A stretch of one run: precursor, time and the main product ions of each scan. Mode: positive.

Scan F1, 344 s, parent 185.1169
84.964  100%
157.098  78%
162.007  74%
167.082  51%

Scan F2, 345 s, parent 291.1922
105.068  11%
107.090  13%
141.130  9%
153.119  12%
165.128  12%
173.120  5%
179.048  8%
179.141  15%
192.136  6%
193.129  14%
207.132  15%
208.892  12%
210.993  7%
219.207  9%
233.121  7%
249.155  13%
255.228  11%
256.226  8%
265.205  3%
275.189  28%
287.083  11%
291.192  100%

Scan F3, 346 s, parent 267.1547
121.978  4%
123.121  8%
125.126  8%
137.095  14%
142.161  15%
143.017  8%
163.157  7%
171.141  11%
173.114  15%
191.182  8%
205.918  2%
213.163  9%
223.195  10%
225.133  16%
233.201  8%
238.161  7%
243.045  12%
249.171  8%
249.224  12%
250.184  5%
250.225  9%
250.842  9%
251.192  22%
265.159  12%
265.257  11%
267.155  100%

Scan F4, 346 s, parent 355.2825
95.088  15%
105.034  17%
107.087  12%
109.076  10%
109.105  15%
121.059  10%
121.097  11%
123.080  11%
141.056  11%
147.116  11%
150.107  9%
153.050  10%
163.146  11%
176.150  9%
181.139  12%
231.151  10%
232.137  10%
233.068  9%
235.080  13%
241.179  14%
245.200  9%
245.229  100%
246.233  9%
263.165  9%
263.240  48%
265.252  16%
274.184  10%
283.152  11%
293.148  13%
294.177  14%
301.190  11%
321.241  19%
333.092  10%
337.236  17%
337.265  33%
353.254  10%

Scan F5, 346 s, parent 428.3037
93.069  20%
96.088  28%
130.050  56%
148.019  24%
148.057  100%
161.136  21%
162.134  17%
171.121  21%
179.109  19%
180.065  25%
193.143  29%
194.195  19%
213.149  19%
217.170  20%
228.983  19%
229.147  22%
229.202  29%
233.177  24%
246.234  18%
263.236  20%
287.263  21%
294.215  20%
299.258  29%
302.168  31%
314.084  19%
326.137  19%
382.310  32%
383.303  19%
409.351  27%
410.253  18%
410.293  86%
411.341  26%
413.300  28%
426.265  22%
426.328  21%
428.306  65%

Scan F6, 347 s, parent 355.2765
83.090  50%
95.073  38%
95.089  47%
109.006  33%
111.118  40%
121.089  50%
121.105  46%
123.122  35%
127.110  35%
137.138  52%
141.119  33%
163.084  58%
163.120  48%
163.131  52%
165.123  33%
174.129  51%
179.144  37%
179.170  43%
181.139  28%
184.173  36%
200.159  35%
207.027  41%
217.110  34%
244.168  39%
245.227  86%
247.240  29%
263.238  100%
264.251  35%
281.245  32%
331.133  32%
335.244  51%
337.271  30%
347.189  39%
350.162  35%
353.161  56%
353.257  43%

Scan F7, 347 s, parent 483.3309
80.047  25%
107.058  17%
157.098  22%
180.133  18%
185.130  19%
187.982  18%
191.169  20%
194.121  17%
209.074  17%
231.196  17%
233.075  18%
233.118  18%
233.164  54%
238.058  19%
239.166  21%
241.120  19%
280.227  17%
287.136  18%
309.146  17%
313.269  22%
314.208  17%
330.228  19%
339.287  19%
342.216  21%
393.327  18%
401.206  19%
401.314  29%
463.050  25%
465.326  100%
466.295  17%
466.340  20%
475.089  17%
480.298  18%
481.296  30%
481.379  20%
483.334  43%

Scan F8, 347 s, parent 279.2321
91.046  24%
95.062  14%
95.084  31%
105.032  11%
109.096  30%
136.124  25%
161.137  21%
166.164  23%
179.151  21%
207.131  15%
209.133  21%
210.156  13%
232.170  19%
238.164  17%
243.217  19%
248.129  32%
251.131  22%
263.227  15%
279.236  100%

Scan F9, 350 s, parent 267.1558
139.106  17%
155.036  13%
159.096  10%
165.164  12%
169.150  16%
175.151  11%
183.066  5%
203.067  13%
221.062  15%
223.181  9%
249.218  9%
251.184  20%
251.236  13%
267.159  100%

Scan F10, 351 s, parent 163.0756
89.060  7%
101.099  8%
105.033  20%
107.066  16%
163.078  100%

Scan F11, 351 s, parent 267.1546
107.085  31%
141.115  46%
165.129  29%
173.119  51%
183.143  50%
195.144  41%
203.180  31%
205.175  39%
206.155  24%
207.143  64%
207.197  36%
209.081  50%
223.213  33%
231.156  47%
249.122  34%
249.155  34%
250.145  31%
251.197  100%

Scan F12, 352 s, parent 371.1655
93.073  13%
97.103  13%
105.033  21%
153.130  24%
178.972  12%
181.116  5%
197.983  17%
199.017  11%
199.082  14%
200.037  10%
231.161  13%
307.272  17%
308.169  9%
309.164  11%
317.251  10%
319.232  14%
327.151  10%
328.204  5%
329.198  17%
334.276  7%
335.269  10%
345.207  6%
346.203  13%
347.201  21%
351.211  10%
351.245  9%
351.286  27%
352.258  14%
353.284  31%
355.256  6%
369.220  19%
369.296  15%
371.161  100%

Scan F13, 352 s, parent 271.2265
97.105  78%
109.099  92%
115.064  100%
124.118  90%
135.108  59%
137.097  55%
138.132  49%
141.084  66%
177.092  60%
199.097  75%
207.208  70%
209.194  66%
215.172  42%
225.197  77%
235.210  63%
236.150  16%
253.213  71%
254.205  53%
255.231  48%

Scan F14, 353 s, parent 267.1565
93.072  12%
125.088  12%
143.094  15%
167.148  14%
169.057  12%
169.159  17%
209.118  10%
220.182  10%
223.200  9%
231.218  11%
233.146  8%
249.220  8%
250.217  10%
251.211  7%
265.243  5%
267.157  100%

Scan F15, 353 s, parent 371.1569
118.023  43%
177.080  32%
178.013  52%
184.130  52%
189.113  33%
199.037  32%
211.049  67%
226.269  27%
245.028  33%
293.190  38%
300.245  41%
305.144  25%
307.231  34%
328.209  24%
329.162  37%
333.210  29%
338.136  16%
346.212  66%
347.684  18%
353.249  59%
354.266  50%
368.273  24%
369.118  33%
369.256  68%
369.303  100%

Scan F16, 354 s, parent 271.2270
95.085  8%
98.097  7%
99.084  9%
109.093  5%
111.111  14%
113.051  8%
121.103  6%
123.119  6%
124.117  7%
133.097  5%
137.102  8%
139.152  7%
153.119  7%
162.114  6%
193.145  6%
199.138  5%
208.210  10%
217.178  6%
225.222  12%
229.221  4%
230.217  5%
235.193  8%
235.203  9%
253.211  13%
255.191  4%
255.227  6%
267.087  6%
271.224  100%

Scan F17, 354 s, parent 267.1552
91.058  68%
95.083  48%
99.040  36%
121.106  44%
141.124  66%
147.105  45%
149.127  37%
167.122  57%
167.142  34%
184.125  38%
204.139  40%
207.141  40%
229.072  32%
233.186  11%
248.155  51%
248.195  36%
249.155  77%
249.181  36%
251.189  100%
252.894  16%
265.119  27%

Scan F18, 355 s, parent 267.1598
109.097  12%
121.102  9%
133.092  11%
151.117  8%
154.806  8%
155.132  9%
167.073  9%
189.106  10%
203.174  13%
223.207  10%
233.173  6%
249.185  8%
249.228  8%
250.199  11%
251.208  14%
265.137  5%
265.206  9%
267.160  100%

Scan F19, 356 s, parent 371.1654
96.094  10%
105.072  11%
109.102  15%
137.135  15%
147.074  16%
162.105  11%
165.114  16%
169.098  11%
169.129  15%
185.040  12%
186.021  9%
199.025  8%
201.115  10%
255.164  12%
279.219  9%
295.243  8%
313.168  13%
313.237  14%
325.318  10%
327.248  8%
328.169  25%
328.201  14%
331.158  8%
335.275  13%
337.274  11%
345.206  9%
346.196  14%
346.225  15%
348.214  11%
352.262  10%
352.304  9%
353.189  8%
353.268  15%
369.202  14%
369.254  8%
371.169  100%

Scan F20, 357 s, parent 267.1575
95.086  35%
97.051  43%
102.895  49%
109.064  33%
109.085  31%
110.103  45%
111.038  35%
111.119  40%
121.100  40%
125.065  48%
131.968  29%
139.066  61%
153.132  38%
155.149  28%
165.122  29%
167.095  100%
179.137  26%
181.121  29%
191.170  25%
205.192  18%
211.994  24%
215.022  40%
215.180  21%
219.112  28%
222.082  25%
223.212  41%
231.203  70%
233.199  29%
249.124  25%
249.145  43%
249.189  83%
249.211  35%
251.200  44%
251.229  39%

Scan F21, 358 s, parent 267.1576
85.060  11%
93.076  12%
121.109  8%
135.115  13%
162.136  9%
167.109  31%
171.078  10%
173.093  8%
173.126  11%
179.093  12%
184.089  9%
205.178  7%
211.091  7%
213.020  15%
219.059  7%
223.054  14%
231.119  5%
232.134  7%
236.179  11%
249.180  9%
249.229  6%
251.190  9%
265.219  4%
267.159  100%

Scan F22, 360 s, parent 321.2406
147.089  9%
167.149  16%
228.005  5%
235.134  8%
241.199  9%
244.126  13%
251.075  10%
261.082  9%
276.203  6%
279.171  6%
303.213  7%
304.221  11%
313.123  7%
319.185  8%
319.222  21%
321.240  100%

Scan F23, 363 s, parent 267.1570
83.072  16%
109.110  15%
113.129  9%
167.137  14%
191.111  16%
206.041  3%
207.172  19%
209.109  8%
223.213  6%
225.029  12%
227.089  9%
231.175  7%
249.134  6%
249.227  16%
251.193  13%
251.235  4%
263.049  10%
265.189  6%
265.232  11%
267.158  100%

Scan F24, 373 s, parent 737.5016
133.083  5%
177.117  2%
184.082  2%
191.115  2%
221.144  3%
248.202  2%
261.227  2%
279.215  1%
291.232  4%
323.211  2%
337.088  2%
337.230  2%
358.202  2%
365.097  2%
365.139  2%
366.143  2%
377.091  2%
377.178  2%
393.261  3%
395.276  2%
410.307  2%
421.204  2%
423.231  2%
432.191  2%
437.248  2%
438.197  2%
441.265  2%
459.314  2%
718.509  2%
734.340  3%
734.455  2%
735.346  2%
735.393  2%
735.436  5%
735.491  3%
737.498  100%

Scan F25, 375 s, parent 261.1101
97.065  2%
107.086  2%
109.105  1%
123.120  2%
127.097  2%
161.108  2%
179.100  1%
201.156  2%
224.202  3%
227.167  2%
239.089  2%
245.177  2%
245.222  11%
257.146  6%
258.128  3%
261.109  100%

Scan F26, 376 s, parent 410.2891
102.056  14%
119.086  17%
130.053  100%
131.058  12%
133.099  17%
139.073  16%
139.150  24%
141.056  13%
148.062  40%
148.117  12%
149.065  23%
187.027  16%
195.088  14%
207.114  36%
216.161  23%
239.131  16%
239.242  14%
245.227  13%
257.043  16%
257.233  15%
263.239  31%
279.207  13%
287.158  13%
292.208  13%
294.232  18%
341.201  12%
341.262  14%
349.313  22%
351.285  12%
390.263  17%
392.249  24%
393.324  15%
408.235  12%
408.304  21%
408.369  25%
410.283  94%

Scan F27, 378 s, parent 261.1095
163.148  3%
165.170  3%
169.160  3%
220.120  4%
245.229  3%
259.193  2%
261.108  100%

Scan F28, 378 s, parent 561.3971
125.083  1%
133.091  2%
149.058  1%
153.087  1%
183.103  1%
189.094  2%
189.116  3%
210.129  1%
219.137  1%
227.122  7%
251.120  2%
261.106  1%
264.153  1%
265.130  2%
319.141  2%
319.231  1%
337.088  2%
371.203  2%
371.243  12%
372.209  1%
372.244  3%
383.268  1%
397.222  8%
398.227  2%
415.134  1%
415.237  6%
463.326  1%
526.383  1%
541.254  1%
541.337  6%
542.294  1%
542.348  3%
559.270  1%
559.323  1%
559.359  3%
561.396  100%

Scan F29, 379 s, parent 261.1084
81.078  11%
107.091  3%
192.106  5%
200.110  7%
203.177  2%
242.186  5%
261.111  100%

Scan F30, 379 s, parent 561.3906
83.087  2%
124.081  2%
133.075  2%
149.102  2%
163.066  2%
171.101  6%
187.148  2%
189.112  9%
205.189  2%
227.131  17%
228.133  2%
245.148  4%
261.117  3%
262.107  2%
265.137  2%
267.122  2%
267.157  3%
319.224  4%
371.185  2%
371.240  14%
372.250  4%
397.216  14%
398.223  2%
415.238  9%
416.202  2%
416.240  4%
417.258  2%
499.341  2%
541.232  2%
541.329  8%
542.332  5%
543.336  2%
558.312  2%
559.324  2%
559.371  2%
561.395  100%

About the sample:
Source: Homo sapiens
MS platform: maXis
Method: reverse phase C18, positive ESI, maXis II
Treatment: decomposition of donor body outdoors
Extract: 80% methanol
Material: skin swab
Clinical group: deceased
Title: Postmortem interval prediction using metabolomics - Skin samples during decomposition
